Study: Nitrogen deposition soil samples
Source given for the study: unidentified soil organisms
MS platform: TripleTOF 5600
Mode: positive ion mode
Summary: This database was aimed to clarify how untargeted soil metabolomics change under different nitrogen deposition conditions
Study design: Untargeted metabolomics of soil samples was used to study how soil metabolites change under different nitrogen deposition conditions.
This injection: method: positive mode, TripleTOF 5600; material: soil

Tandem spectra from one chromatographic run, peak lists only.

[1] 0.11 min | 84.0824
41.044 (45), 42.039 (100), 43.059 (11)

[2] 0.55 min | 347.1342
84.960 (6), 108.965 (7), 129.018 (27), 140.921 (7), 173.008 (21), 180.949 (11), 182.962 (32), 198.940 (11), 214.917 (8), 216.997 (100), 235.008 (22), 282.903 (7), 291.072 (25), 328.918 (6)

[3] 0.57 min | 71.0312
40.017 (4), 40.989 (32), 42.035 (20), 46.509 (6), 49.989 (100), 50.519 (3), 50.990 (12), 60.511 (11)

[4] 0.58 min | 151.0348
66.020 (21), 68.984 (100), 96.989 (4), 110.010 (25)

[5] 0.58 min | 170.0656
66.022 (15), 68.984 (100), 85.035 (5), 86.993 (42), 96.992 (12), 110.009 (26), 111.011 (6), 129.021 (10), 129.030 (3)

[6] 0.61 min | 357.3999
84.960 (46), 96.924 (7), 96.927 (4), 112.917 (6), 140.916 (40), 170.930 (14), 198.934 (8), 214.915 (100), 344.862 (21)

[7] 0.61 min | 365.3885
84.960 (19), 96.929 (8), 140.915 (53), 144.913 (5), 170.930 (28), 198.942 (8), 214.917 (100), 215.923 (4), 344.879 (25)

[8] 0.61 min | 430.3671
84.958 (7), 140.916 (27), 170.926 (27), 214.918 (100), 215.932 (12), 282.910 (10), 316.876 (4), 344.871 (28), 344.887 (11)

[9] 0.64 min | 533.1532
85.029 (7), 158.997 (8), 170.996 (6), 182.032 (16), 191.037 (17), 200.042 (7), 219.016 (10), 243.016 (8), 261.027 (17), 272.064 (22), 281.070 (38), 362.095 (100), 381.069 (28), 441.092 (7)

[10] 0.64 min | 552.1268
149.991 (21), 170.996 (10), 180.001 (53), 201.007 (22), 210.011 (26), 231.016 (19), 240.021 (44), 261.029 (8), 270.032 (34), 291.037 (56), 300.040 (9), 321.046 (18), 381.069 (81), 552.124 (100)

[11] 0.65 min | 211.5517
56.966 (10), 68.965 (13), 69.034 (5), 71.952 (8), 73.029 (5), 84.959 (6), 85.028 (10), 97.029 (8), 98.975 (100), 110.975 (27), 124.991 (7), 158.996 (14), 170.997 (8), 201.006 (8)

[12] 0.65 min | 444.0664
98.976 (43), 124.991 (8), 140.988 (7), 143.002 (7), 158.996 (45), 170.998 (16), 182.996 (40), 201.007 (24), 243.018 (45), 261.029 (58), 282.012 (24), 321.048 (13), 381.071 (29), 444.067 (100)

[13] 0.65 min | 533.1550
85.029 (9), 158.997 (11), 170.997 (7), 182.034 (16), 191.039 (19), 200.044 (8), 219.018 (11), 243.017 (10), 261.030 (17), 272.064 (19), 281.071 (40), 362.097 (100), 381.073 (27), 441.094 (7)

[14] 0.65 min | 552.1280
149.993 (14), 158.998 (12), 170.997 (13), 180.000 (35), 182.035 (16), 210.011 (18), 231.019 (14), 240.024 (23), 261.033 (14), 270.031 (24), 281.066 (12), 291.039 (43), 381.068 (67), 552.125 (100)

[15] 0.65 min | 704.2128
182.035 (3), 191.038 (5), 272.064 (12), 281.071 (23), 362.097 (100), 381.067 (7), 441.095 (4), 533.154 (51), 533.646 (5), 533.662 (10)

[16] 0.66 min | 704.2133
127.039 (4), 145.046 (7), 182.034 (9), 191.039 (6), 200.042 (5), 272.067 (14), 281.070 (25), 321.045 (6), 360.151 (8), 362.097 (100), 381.061 (7), 444.065 (4), 533.154 (60), 533.660 (19)

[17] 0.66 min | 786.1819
243.016 (3), 261.028 (7), 282.013 (5), 321.046 (3), 365.104 (6), 381.068 (10), 444.065 (100), 723.187 (16), 786.177 (33)

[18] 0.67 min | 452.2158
85.031 (6), 97.031 (16), 127.036 (6), 158.994 (12), 189.007 (5), 200.041 (11), 231.018 (8), 243.023 (15), 272.073 (19), 281.059 (9), 281.075 (7), 290.159 (100), 362.094 (23), 367.104 (10)

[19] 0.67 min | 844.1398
85.029 (6), 127.037 (10), 145.047 (8), 303.979 (7), 365.112 (37), 439.026 (39), 466.047 (100), 501.995 (6), 502.025 (59), 808.149 (15), 808.159 (7), 844.135 (4)

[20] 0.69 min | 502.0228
98.975 (13), 158.992 (9), 182.988 (9), 183.950 (15), 243.013 (15), 243.973 (20), 261.022 (8), 285.974 (21), 321.045 (28), 346.005 (18), 365.093 (9), 439.018 (35), 444.065 (100), 466.046 (68)

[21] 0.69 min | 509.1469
109.028 (6), 261.018 (6), 261.028 (2), 261.042 (4), 291.059 (16), 365.095 (15), 381.083 (5), 403.119 (40), 417.043 (23), 509.149 (100)

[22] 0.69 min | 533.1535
158.992 (8), 170.999 (9), 173.031 (8), 182.027 (8), 182.033 (10), 182.993 (10), 191.039 (25), 231.019 (20), 243.019 (15), 261.025 (32), 272.064 (35), 281.071 (37), 362.098 (100), 381.071 (38)

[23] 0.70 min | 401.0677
85.027 (35), 97.028 (5), 127.021 (21), 143.020 (34), 155.023 (35), 167.016 (37), 221.001 (14), 227.039 (57), 239.009 (22), 245.057 (100), 305.074 (12)

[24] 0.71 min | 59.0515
42.012 (6), 42.016 (15), 43.021 (100), 44.031 (6)

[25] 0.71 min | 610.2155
71.015 (8), 85.026 (14), 106.050 (16), 109.026 (3), 163.060 (8), 268.111 (20), 355.078 (100)

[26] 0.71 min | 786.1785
261.024 (4), 282.010 (3), 381.075 (7), 441.088 (4), 444.064 (100), 723.182 (11), 786.170 (37)

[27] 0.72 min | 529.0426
113.002 (3), 182.998 (7), 183.951 (12), 187.031 (12), 187.042 (3), 203.056 (10), 243.010 (4), 243.974 (22), 267.981 (9), 346.007 (11), 365.110 (100), 444.057 (8), 466.026 (19), 466.049 (44)

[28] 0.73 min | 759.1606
201.011 (4), 243.008 (11), 261.028 (26), 321.050 (14), 365.105 (8), 381.069 (50), 417.046 (50), 417.066 (11), 441.092 (22), 441.111 (12), 603.130 (4), 723.178 (100), 724.174 (4), 759.151 (62)

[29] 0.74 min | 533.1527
85.031 (13), 145.049 (4), 170.999 (9), 191.039 (37), 219.018 (10), 261.026 (27), 263.060 (4), 272.068 (27), 281.069 (65), 362.093 (100), 381.062 (46)

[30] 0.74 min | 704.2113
85.027 (26), 145.049 (28), 163.060 (39), 164.066 (44), 326.115 (28), 327.125 (38), 360.149 (74), 361.149 (37), 362.094 (100), 362.146 (11), 362.158 (66), 444.059 (23), 533.152 (45), 533.648 (26)
